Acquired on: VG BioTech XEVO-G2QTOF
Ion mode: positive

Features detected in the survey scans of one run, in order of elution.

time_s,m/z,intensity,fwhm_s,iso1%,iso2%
378,585.246,1.5e2,7,-,-
378,535.287,2.6e2,2,45,-
378,201.160,2.6e2,3,-,-
378,311.233,2.1e2,7,-,-
378,588.344,2.1e2,3,-,-
378,583.223,2.0e2,2,-,-
378,231.055,1.8e2,7,-,-
378,566.214,1.5e2,3,-,-
378,107.084,1.4e2,6,-,-
379,505.187,7.6e2,4,-,-
379,467.239,3.3e2,4,-,-
379,470.259,2.4e2,4,-,-
379,173.131,2.4e2,12,-,-
379,1104.610,2.2e2,4,-,-
379,423.288,7.5e2,4,-,-
379,449.222,3.1e2,4,-,-
379,506.199,2.4e2,4,-,-
379,235.169,2.1e2,18,-,-
379,169.121,1.9e2,15,-,-
379,219.178,1.8e2,12,-,-
379,255.177,1.7e2,4,-,-
380,531.210,3.1e2,5,42,-
380,421.243,2.6e2,4,-,-
380,436.248,2.0e2,6,-,-
380,271.209,1.5e2,5,-,-
380,393.313,3.4e2,3,-,-
380,123.084,2.2e2,6,-,-
380,109.099,1.9e2,10,-,-
380,677.227,1.9e2,7,-,-
380,217.160,1.3e2,8,-,-
381,506.309,8.6e2,5,-,-
381,454.271,8.0e2,6,-,-
381,425.281,4.6e2,6,-,-
381,472.266,2.6e2,7,-,-
381,436.264,2.2e2,5,-,-
381,311.210,1.7e2,6,-,-
381,669.248,1.5e2,10,-,-
382,527.239,5.6e2,6,33,-
382,614.291,3.1e2,7,-,-
382,188.953,1.4e2,10,-,-
